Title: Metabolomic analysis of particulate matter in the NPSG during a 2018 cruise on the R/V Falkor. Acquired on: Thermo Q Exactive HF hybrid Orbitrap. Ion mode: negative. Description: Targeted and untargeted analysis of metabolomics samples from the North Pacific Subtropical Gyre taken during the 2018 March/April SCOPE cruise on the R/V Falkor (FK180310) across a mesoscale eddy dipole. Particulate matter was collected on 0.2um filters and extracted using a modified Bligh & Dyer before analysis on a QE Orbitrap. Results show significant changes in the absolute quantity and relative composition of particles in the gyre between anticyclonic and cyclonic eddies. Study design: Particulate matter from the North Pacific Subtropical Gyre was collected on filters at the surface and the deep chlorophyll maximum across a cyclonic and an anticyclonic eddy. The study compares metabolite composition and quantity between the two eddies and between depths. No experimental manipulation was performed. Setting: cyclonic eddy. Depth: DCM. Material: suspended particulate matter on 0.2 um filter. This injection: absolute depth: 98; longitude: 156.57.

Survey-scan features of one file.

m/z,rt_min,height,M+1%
175.062,20.71,3.6e5,-
546.851,20.71,3.1e5,-
61.027,20.71,2.9e5,-
61.036,20.71,2.0e5,-
146.071,20.71,1.7e5,-
84.008,20.71,1.7e5,-
443.853,20.73,3.7e5,-
198.078,20.73,1.5e5,-
683.815,20.74,2.1e5,-
599.834,20.76,2.6e5,-
187.062,20.76,2.4e5,-
833.729,20.76,2.0e5,-
516.333,20.77,5.5e5,-
390.871,20.77,4.6e5,-
380.890,20.77,2.0e5,-
114.985,20.77,1.6e5,-
152.977,20.77,1.5e5,-
549.319,20.79,6.0e5,-
443.354,20.79,5.4e5,-
708.768,20.79,2.8e5,-
60.957,20.80,3.1e5,-
504.860,20.80,1.8e5,-
288.888,20.80,1.8e5,-
702.791,20.80,1.7e5,-
689.446,20.82,2.6e5,-
61.010,20.82,2.1e5,-
274.926,20.82,2.0e5,-
225.968,20.82,2.0e5,-
177.947,20.82,1.7e5,-
335.398,20.82,1.6e5,-
157.051,20.83,5.6e5,-
629.783,20.83,3.4e5,-
119.024,20.83,2.9e5,-
202.073,20.83,2.6e5,-
423.866,20.83,2.3e5,-
172.062,20.83,2.3e5,-
313.918,20.83,2.1e5,-
458.829,20.83,1.8e5,-
622.296,20.83,1.6e5,-
569.314,20.85,3.7e5,-
420.879,20.85,2.4e5,-
402.373,20.85,2.1e5,-
719.097,20.85,1.8e5,-
187.955,20.85,1.3e5,-
60.869,20.86,6.2e5,-
61.036,20.86,2.2e5,-
304.902,20.88,4.9e5,-
114.935,20.88,2.8e5,-
735.748,20.88,1.6e5,-
526.845,20.89,4.4e5,-
80.964,20.89,4.1e5,-
780.744,20.89,4.1e5,-
622.317,20.89,2.6e5,-
653.795,20.89,2.5e5,-
251.421,20.91,3.3e5,-
788.732,20.91,1.8e5,-
540.807,20.91,1.6e5,-
166.061,20.92,1.8e5,-
71.982,20.92,1.7e5,-
177.078,20.92,1.6e5,-
66.009,20.94,3.5e5,-
220.918,20.94,2.1e5,-
80.916,20.94,2.0e5,-
101.023,20.94,1.8e5,-
732.428,20.95,3.1e5,-
124.971,20.95,2.8e5,-
682.767,20.95,2.5e5,-
173.046,20.95,1.9e5,-
302.891,20.95,1.9e5,-
99.005,20.95,1.8e5,-
76.990,20.95,1.4e5,-
410.867,20.97,5.7e5,-
675.277,20.97,2.1e5,-
288.920,20.97,1.7e5,-
674.775,20.98,5.4e5,-
284.408,20.98,2.3e5,-
842.726,20.98,2.1e5,-
293.920,20.98,1.7e5,-
611.325,20.98,1.5e5,-
523.819,21.00,5.8e5,-
463.850,21.00,4.3e5,-
182.931,21.00,3.4e5,-
676.109,21.00,3.2e5,-
89.023,21.00,2.1e5,-
529.832,21.00,2.0e5,-
641.825,21.00,2.0e5,-
121.028,21.00,1.3e5,-
185.971,21.01,2.3e5,-
225.968,21.01,1.6e5,-
138.941,21.02,3.9e5,-
761.250,21.02,2.9e5,-
376.371,21.02,2.8e5,-
661.454,21.02,2.7e5,-
409.855,21.02,2.5e5,-
727.759,21.04,6.3e5,-
758.785,21.04,3.8e5,-
97.040,21.04,3.4e5,-
821.718,21.04,3.3e5,-
99.019,21.04,3.0e5,-
622.297,21.04,2.5e5,-
688.767,21.04,2.3e5,-
503.824,21.05,6.4e5,-
65.997,21.05,5.6e5,-
576.801,21.05,5.3e5,-
108.019,21.05,5.3e5,-
82.040,21.05,4.7e5,-
312.876,21.05,2.6e5,-
144.056,21.05,2.2e5,-
95.024,21.07,5.3e5,-
780.747,21.07,4.8e5,-
125.035,21.07,4.3e5,-
470.838,21.07,4.1e5,-
111.055,21.07,3.7e5,-
149.046,21.07,3.3e5,-
69.008,21.07,3.2e5,-
111.019,21.07,3.2e5,-
161.046,21.07,3.1e5,-
288.896,21.07,2.6e5,-
189.078,21.07,2.6e5,-
157.122,21.07,2.4e5,-
123.019,21.07,2.3e5,-
150.030,21.07,2.2e5,-
794.731,21.07,2.2e5,-
732.763,21.07,2.2e5,-
81.014,21.07,2.0e5,-
101.023,21.07,1.8e5,-
139.050,21.07,1.8e5,-
113.035,21.07,1.8e5,-
140.045,21.07,1.6e5,-
463.351,21.08,6.1e5,-
137.035,21.08,2.8e5,-
668.764,21.08,2.5e5,-
243.919,21.08,2.4e5,-
750.763,21.08,2.0e5,-
177.946,21.08,2.0e5,-
469.859,21.08,1.6e5,-
72.008,21.08,1.6e5,-
392.855,21.08,1.5e5,-
351.874,21.08,1.3e5,-
167.960,21.10,4.2e5,-
237.932,21.10,2.9e5,-
177.078,21.10,2.8e5,-
527.832,21.10,2.7e5,-
82.974,21.10,2.7e5,-
651.782,21.10,2.3e5,-
187.062,21.10,2.1e5,-
249.977,21.10,1.9e5,-
96.056,21.10,1.2e5,-
357.885,21.11,6.6e5,-
93.008,21.11,3.9e5,-
119.024,21.11,3.1e5,-
720.770,21.13,2.2e5,-
782.075,21.13,2.0e5,-
198.078,21.13,1.9e5,-
239.930,21.14,2.1e5,-
315.902,21.16,2.9e5,-
71.982,21.16,2.8e5,-
114.019,21.16,2.4e5,-
101.034,21.16,2.2e5,-
689.453,21.17,4.1e5,-
602.803,21.17,4.0e5,-
409.357,21.17,3.6e5,-
486.855,21.17,2.9e5,-
704.107,21.17,2.7e5,-
185.975,21.17,2.5e5,-
708.769,21.17,2.4e5,-
730.783,21.17,2.3e5,-
664.308,21.17,2.1e5,-
349.883,21.17,1.9e5,-
190.943,21.19,5.2e5,-
715.755,21.19,4.2e5,-
688.766,21.19,1.9e5,-
449.862,21.19,1.7e5,-
420.864,21.20,6.4e5,-
116.958,21.20,3.7e5,-
845.226,21.20,3.5e5,-
313.918,21.20,2.7e5,-
694.770,21.20,2.6e5,-
878.709,21.20,2.2e5,-
242.945,21.20,2.1e5,-
814.734,21.20,1.7e5,-
768.737,21.22,4.1e5,-
795.403,21.22,2.7e5,-
610.796,21.22,2.1e5,-
684.110,21.22,2.0e5,-
363.895,21.22,1.9e5,-
561.321,21.22,1.7e5,-
204.970,21.23,4.8e5,-
545.819,21.25,3.7e5,-
692.783,21.25,2.1e5,-
458.831,21.26,1.8e5,-
556.806,21.28,6.7e5,-
343.897,21.28,6.5e5,-
668.764,21.28,3.2e5,-
803.070,21.28,3.0e5,-
284.898,21.28,3.0e5,-
408.883,21.28,2.7e5,-
569.337,21.28,2.5e5,-
653.794,21.28,2.0e5,-
760.423,21.28,1.7e5,-
